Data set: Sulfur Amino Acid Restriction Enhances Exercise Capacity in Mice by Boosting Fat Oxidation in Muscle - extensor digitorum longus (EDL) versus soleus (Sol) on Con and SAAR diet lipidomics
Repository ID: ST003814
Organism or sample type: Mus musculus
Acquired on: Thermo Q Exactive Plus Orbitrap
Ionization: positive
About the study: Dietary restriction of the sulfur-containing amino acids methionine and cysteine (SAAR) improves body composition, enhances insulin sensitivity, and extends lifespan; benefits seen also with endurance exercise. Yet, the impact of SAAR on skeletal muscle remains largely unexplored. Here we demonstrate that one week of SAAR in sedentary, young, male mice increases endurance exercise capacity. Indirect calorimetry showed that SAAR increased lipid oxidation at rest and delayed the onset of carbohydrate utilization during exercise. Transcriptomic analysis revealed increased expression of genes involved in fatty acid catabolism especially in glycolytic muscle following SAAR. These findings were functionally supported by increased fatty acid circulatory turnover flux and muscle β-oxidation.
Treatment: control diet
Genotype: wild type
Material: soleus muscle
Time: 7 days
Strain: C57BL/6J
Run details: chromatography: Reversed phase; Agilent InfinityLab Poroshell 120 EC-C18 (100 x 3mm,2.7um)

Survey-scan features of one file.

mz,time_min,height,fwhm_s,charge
339.289,9.86,2.7e6,11,1
357.299,9.86,2.6e6,11,1
699.603,9.86,2.2e6,13,1
379.281,9.86,2.0e6,10,1
482.420,9.86,1.6e6,11,1
721.585,9.86,7.2e5,11,1
368.424,9.88,2.8e6,13,1
466.410,9.88,5.9e5,10,-
473.396,9.88,3.5e5,15,-
752.486,9.88,3.4e5,8,-
786.593,9.88,3.4e5,10,-
325.271,9.90,8.5e5,10,-
520.420,9.90,5.1e5,22,-
352.190,9.90,4.4e5,10,1
549.416,9.90,4.1e5,13,2
790.559,9.93,8.0e5,25,1
612.504,9.93,6.2e5,11,-
303.289,9.93,6.1e5,8,-
251.237,9.93,5.0e5,11,-
381.372,9.95,2.1e6,10,1
550.519,9.95,4.2e5,17,1
480.441,9.95,3.9e5,15,-
257.226,9.97,1.8e6,19,1
484.435,9.97,1.3e6,14,1
806.553,9.97,1.0e6,17,1
347.195,9.97,4.4e5,18,-
566.514,9.97,3.8e5,43,-
739.702,10.00,3.5e6,8,1
754.738,10.00,2.8e6,8,1
365.341,10.00,2.2e6,10,1
782.771,10.00,1.6e6,10,1
777.718,10.00,8.9e5,11,1
763.702,10.00,8.0e5,7,1
726.707,10.00,7.7e5,7,1
840.775,10.00,6.1e5,8,1
826.760,10.00,5.8e5,8,1
742.566,10.00,5.7e5,10,1
798.764,10.00,5.6e5,8,1
770.733,10.00,4.4e5,8,1
284.294,10.00,4.1e5,10,-
345.278,10.00,3.8e5,120,-
663.639,10.02,5.7e5,10,1
625.587,10.04,1.1e6,11,1
283.205,10.04,1.1e6,11,1
854.553,10.04,6.6e5,33,1
327.289,10.04,6.0e5,32,-
791.732,10.04,4.9e5,17,1
647.569,10.04,4.3e5,10,1
665.596,10.07,3.4e6,12,1
683.608,10.07,3.4e6,11,1
783.671,10.07,2.6e6,14,1
818.733,10.07,2.4e6,15,-
718.644,10.07,1.7e6,12,1
797.686,10.07,1.7e6,12,1
790.702,10.07,1.6e6,15,1
739.574,10.07,1.5e6,12,-
319.262,10.07,1.4e6,11,1
846.728,10.07,1.4e6,17,-
776.713,10.07,1.0e6,17,-
860.743,10.07,1.0e6,17,-
349.309,10.07,9.4e5,86,-
568.477,10.07,7.6e5,10,1
702.216,10.07,6.3e5,10,1
804.745,10.07,6.2e5,17,1
992.745,10.07,5.2e5,10,-
811.702,10.07,4.8e5,11,1
422.383,10.07,4.4e5,10,-
297.221,10.07,4.0e5,11,-
834.729,10.07,3.8e5,14,1
820.739,10.07,3.7e5,17,-
384.325,10.09,1.7e6,12,1
406.309,10.09,1.1e6,17,1
702.205,10.09,4.8e5,12,-
379.393,10.09,4.0e5,12,-
505.389,10.09,3.4e5,11,2
732.660,10.11,6.9e5,17,1
610.488,10.11,6.2e5,11,1
803.742,10.14,2.3e6,15,-
790.729,10.14,1.8e6,15,-
819.736,10.14,1.4e6,15,-
748.682,10.14,1.1e6,17,-
698.542,10.14,7.9e5,10,1
847.731,10.14,7.3e5,17,-
740.577,10.14,6.7e5,12,-
760.691,10.14,6.6e5,18,1
832.712,10.14,6.1e5,15,1
861.747,10.14,5.6e5,17,1
701.028,10.14,5.4e5,11,1
379.201,10.14,4.3e5,10,-
435.382,10.14,3.7e5,18,-
832.569,10.14,3.5e5,24,1
552.402,10.16,3.5e6,10,1
310.154,10.16,1.8e6,8,1
948.718,10.16,8.7e5,10,1
838.558,10.16,8.4e5,35,1
510.487,10.16,5.8e5,29,1
790.508,10.16,5.4e5,13,1
283.262,10.18,3.1e6,14,1
310.310,10.18,1.0e6,10,-
463.414,10.18,9.4e5,31,1
491.399,10.18,7.7e5,20,1
804.488,10.18,7.5e5,10,1
477.383,10.18,3.8e5,10,-
485.431,10.21,5.2e5,8,-
371.294,10.21,5.0e5,133,-
325.309,10.23,2.4e6,15,1
365.302,10.23,1.6e6,10,1
367.356,10.23,1.0e6,14,1
654.514,10.23,9.2e5,10,1
408.308,10.23,6.5e5,10,-
524.452,10.23,5.8e5,10,-
836.542,10.23,4.6e5,24,1
361.309,10.25,1.2e6,85,-
904.692,10.25,9.4e5,10,1
276.240,10.25,7.7e5,22,-
788.543,10.25,6.0e5,25,-
566.462,10.25,5.1e5,11,1
361.330,10.25,4.8e5,11,-
532.355,10.28,1.1e6,8,1
558.370,10.28,5.2e5,7,-
576.381,10.28,4.2e5,8,-
679.634,10.28,3.9e5,11,1
332.294,10.30,3.1e6,8,1
546.370,10.30,2.9e6,8,1
417.369,10.30,2.2e6,10,1
494.492,10.30,1.6e6,10,1
560.386,10.30,1.3e6,8,1
440.445,10.30,1.0e6,10,1
270.279,10.30,9.9e5,8,-
856.533,10.30,8.6e5,35,1
482.492,10.30,8.3e5,8,1
468.477,10.30,8.0e5,10,1
425.398,10.30,4.6e5,11,-
524.503,10.30,4.0e5,15,-
447.380,10.32,1.3e6,10,1
407.388,10.32,8.6e5,11,1
880.569,10.32,5.8e5,29,-
328.320,10.35,2.9e6,8,1
860.666,10.35,1.1e6,10,1
465.430,10.37,3.6e6,14,1
364.214,10.37,2.9e6,10,-
482.456,10.37,2.2e6,14,1
699.603,10.37,1.8e6,13,1
552.535,10.37,1.7e6,14,1
898.579,10.37,1.2e6,35,1
538.519,10.37,9.9e5,14,1
610.488,10.37,9.7e5,8,1
505.415,10.37,8.9e5,13,1
566.550,10.37,7.0e5,14,1
564.534,10.37,6.5e5,15,1
418.309,10.39,2.7e6,14,1
382.310,10.39,9.4e5,8,1
480.425,10.39,5.5e5,10,-
487.411,10.39,4.5e5,15,-
411.310,10.39,4.1e5,17,-
495.440,10.39,4.0e5,18,-
291.195,10.39,3.7e5,8,-
838.522,10.42,5.2e5,28,1
411.419,10.42,3.7e5,11,-
346.273,10.44,1.4e6,10,1
351.229,10.44,9.9e5,10,1
370.331,10.44,4.4e5,14,-
433.292,10.44,3.7e5,10,-
816.640,10.46,1.3e6,10,1
428.336,10.46,9.6e5,13,1
557.339,10.46,9.0e5,10,1
339.286,10.46,8.7e5,8,-
676.303,10.46,5.9e5,39,1
994.588,10.46,4.5e5,10,1
385.330,10.46,3.8e5,10,-
622.576,10.46,3.7e5,24,1
365.265,10.46,3.6e5,8,-
265.252,10.49,3.2e6,10,1
305.245,10.49,1.6e6,8,1
325.211,10.49,6.1e5,8,-
715.634,10.49,5.3e5,11,1
317.305,10.49,5.0e5,8,-
374.313,10.49,4.5e5,74,-
300.289,10.49,4.0e5,8,-
261.221,10.49,3.6e5,13,-
674.287,10.51,1.7e6,8,1
425.341,10.51,7.2e5,64,1
285.221,10.53,2.2e6,11,1
363.325,10.53,9.6e5,91,-
566.462,10.53,8.2e5,10,1
373.309,10.55,1.8e6,68,-
485.431,10.55,7.0e5,10,1
408.308,10.55,5.4e5,8,-
431.384,10.55,3.5e5,7,-
772.614,10.58,1.5e6,10,1
407.279,10.58,1.5e6,10,1
405.224,10.58,1.4e6,10,1
709.680,10.58,1.0e6,11,1
346.295,10.58,7.5e5,8,-
351.250,10.58,6.4e5,8,-
306.276,10.58,4.7e5,10,-
436.399,10.58,3.9e5,10,-
383.242,10.60,1.9e6,10,1
365.232,10.60,1.9e6,8,1
820.520,10.60,1.0e6,10,1
540.498,10.60,8.4e5,20,1
523.472,10.60,5.1e5,20,1
259.169,10.60,4.6e5,35,-
327.229,10.60,4.6e5,20,-
688.499,10.60,4.3e5,11,1
424.238,10.60,3.7e5,10,-
409.403,10.60,3.7e5,13,-
421.403,10.60,3.5e5,11,-
779.470,10.62,8.1e5,10,1
334.310,10.62,6.0e5,17,-
862.559,10.62,4.3e5,39,1
692.298,10.65,7.7e5,21,1
341.160,10.65,7.1e5,10,-
396.325,10.65,6.7e5,14,-
828.754,10.65,6.0e5,11,1
473.281,10.67,2.6e6,8,1
560.386,10.67,1.3e6,8,1
477.466,10.67,8.2e5,10,1
546.370,10.67,5.4e5,8,1
313.216,10.67,5.1e5,10,-
574.402,10.67,5.1e5,10,1
816.754,10.67,4.5e5,10,1
317.283,10.67,4.2e5,66,-
395.388,10.69,2.8e6,10,1
728.587,10.69,1.5e6,10,1
352.190,10.69,8.4e5,8,1
522.437,10.69,5.9e5,10,1
412.414,10.69,4.0e5,11,-
500.431,10.72,1.1e6,14,1
701.204,10.72,9.6e5,14,1
411.383,10.72,6.6e5,13,1
367.335,10.72,4.3e5,15,1
324.326,10.72,4.0e5,10,-
723.186,10.72,3.5e5,13,-
982.625,10.74,7.4e5,13,1
298.310,10.76,9.2e5,10,-
800.494,10.79,4.0e5,10,-
341.304,10.81,3.5e6,10,1
359.315,10.81,3.1e6,10,1
346.310,10.81,8.8e5,10,1
615.344,10.81,3.7e5,7,-
363.252,10.83,1.9e6,24,1
684.562,10.83,1.6e6,10,1
561.418,10.83,1.4e6,10,1
547.402,10.83,7.9e5,10,1
510.488,10.83,7.6e5,32,1
293.283,10.83,6.2e5,12,-
493.461,10.83,5.7e5,31,-
575.434,10.83,3.9e5,11,-
818.590,10.86,1.0e6,11,1
570.382,10.86,8.5e5,10,1
866.590,10.86,8.5e5,12,1
774.564,10.86,8.4e5,12,1
556.366,10.86,7.1e5,8,-
407.293,10.86,6.9e5,8,-
780.517,10.86,5.7e5,12,1
510.451,10.86,5.4e5,11,-
395.315,10.86,4.4e5,10,-
796.546,10.86,4.0e5,12,-
462.357,10.86,3.7e5,21,-
563.397,10.86,3.7e5,7,-
573.418,10.88,2.3e6,8,1
385.234,10.88,2.1e6,7,1
812.541,10.88,1.8e6,12,1
834.585,10.88,1.0e6,11,1
751.631,10.88,9.6e5,10,1
399.323,10.88,9.6e5,11,-
349.271,10.88,7.6e5,8,-
739.574,10.88,7.5e5,10,1
519.371,10.88,7.2e5,10,-
417.297,10.88,7.1e5,7,-
255.210,10.88,7.1e5,18,-
714.279,10.88,6.3e5,11,-
532.366,10.88,6.1e5,8,-
698.285,10.88,5.4e5,11,-
658.292,10.88,5.0e5,28,-
483.365,10.88,5.0e5,8,-
456.347,10.88,5.0e5,10,-
856.567,10.88,4.6e5,11,1
721.584,10.88,4.5e5,10,-
449.339,10.88,4.4e5,8,-
447.323,10.88,4.4e5,11,-
301.211,10.88,3.8e5,11,-
802.498,10.88,3.4e5,8,-
478.410,10.88,3.4e5,10,-
704.634,10.90,2.8e6,11,1
375.325,10.90,2.5e6,74,-
421.292,10.90,1.6e6,7,1
397.307,10.90,1.6e6,10,1
393.297,10.90,1.4e6,7,1
423.214,10.90,1.3e6,11,1
416.336,10.90,1.3e6,8,-
413.266,10.90,1.3e6,8,1
353.341,10.90,1.2e6,35,1
360.323,10.90,1.1e6,10,1
613.365,10.90,9.4e5,10,1
483.271,10.90,8.7e5,11,-
365.302,10.90,8.7e5,11,-
331.299,10.90,8.7e5,70,-
468.228,10.90,8.5e5,8,-
794.155,10.90,8.2e5,10,1
844.546,10.90,8.0e5,12,1
407.313,10.90,7.7e5,11,-
365.266,10.90,7.1e5,8,-
363.156,10.90,7.0e5,8,-
483.380,10.90,6.8e5,7,-
311.234,10.90,5.8e5,10,-
385.307,10.90,5.8e5,8,-
696.269,10.90,5.5e5,11,-
321.239,10.90,5.4e5,11,-
545.454,10.90,5.3e5,11,-
533.884,10.90,5.2e5,6,-
593.942,10.90,5.1e5,8,-
455.351,10.90,4.8e5,57,-
707.605,10.90,4.7e5,8,1
365.248,10.90,4.6e5,10,-
378.344,10.90,4.5e5,73,-
495.344,10.90,4.5e5,10,-
329.283,10.90,4.4e5,74,-
377.302,10.90,4.3e5,11,-
479.349,10.90,4.2e5,10,-
266.172,10.90,4.1e5,10,-
490.210,10.90,4.1e5,6,-
531.438,10.90,4.1e5,11,-
293.208,10.90,4.0e5,10,-
515.443,10.90,4.0e5,10,-
734.097,10.90,3.8e5,10,-
453.335,10.90,3.7e5,12,-
437.341,10.90,3.6e5,39,-
413.302,10.90,3.5e5,10,-
433.292,10.90,3.5e5,10,-
335.255,10.90,3.5e5,7,-
497.360,10.90,3.4e5,11,-
674.287,10.93,1.4e6,33,1
406.310,10.93,1.3e6,10,-
405.333,10.93,1.0e6,8,1
339.325,10.93,8.7e5,53,1
475.412,10.93,7.6e5,10,-
457.367,10.93,4.9e5,38,-
371.315,10.93,3.8e5,10,-
360.293,10.93,3.6e5,10,-
315.231,10.95,2.4e6,8,1
860.540,10.95,1.8e6,8,1
969.569,10.95,9.7e5,7,1
792.574,10.95,8.5e5,11,1
305.247,10.95,7.8e5,28,-
882.585,10.95,6.7e5,14,1
426.357,10.95,5.3e5,11,-
435.308,10.95,4.8e5,8,-
522.488,10.95,4.8e5,8,-
400.341,10.95,4.7e5,17,-
443.220,10.95,4.6e5,8,-
776.580,10.95,4.4e5,12,-
964.614,10.97,2.5e6,8,1
457.286,10.97,1.5e6,8,1
640.536,10.97,1.5e6,10,1
816.575,10.97,1.1e6,24,1
526.483,10.97,1.1e6,15,1
273.257,10.97,6.5e5,11,-
440.446,10.97,5.3e5,13,-
379.281,10.97,5.2e5,12,-
397.163,10.97,5.0e5,6,-
407.276,10.97,3.6e5,8,-
339.268,10.97,3.5e5,135,-
375.181,11.00,1.9e6,11,1
423.419,11.00,1.6e6,11,1
402.321,11.00,4.9e5,8,-
980.609,11.00,4.0e5,18,1
544.391,11.00,3.4e5,8,-
822.564,11.02,2.3e6,15,1
818.734,11.07,5.4e5,29,1
820.548,11.09,1.8e6,21,1
407.388,11.09,1.6e6,13,1
329.247,11.09,5.2e5,11,-
424.414,11.09,3.8e5,11,-
616.449,11.11,1.4e6,10,1
810.491,11.11,7.7e5,10,1
602.433,11.11,7.6e5,8,1
312.326,11.11,7.1e5,11,-
628.449,11.11,5.2e5,8,1
452.446,11.11,4.7e5,10,1
630.465,11.11,4.4e5,10,1
596.509,11.14,1.4e6,10,1
772.548,11.14,1.2e6,13,1
814.559,11.14,1.0e6,10,1
430.352,11.14,6.2e5,10,-
365.266,11.14,6.0e5,8,-
551.326,11.14,5.7e5,8,1
379.356,11.14,4.9e5,82,1
528.499,11.14,4.3e5,17,1
386.379,11.14,4.2e5,13,-
358.307,11.16,3.3e6,7,1
377.341,11.16,1.8e6,64,-
376.318,11.16,1.3e6,7,-
343.299,11.16,8.7e5,70,1
383.315,11.16,6.2e5,11,-
376.328,11.16,6.0e5,73,-
421.440,11.16,6.0e5,10,-
552.535,11.16,4.5e5,32,1
423.308,11.16,4.1e5,7,-
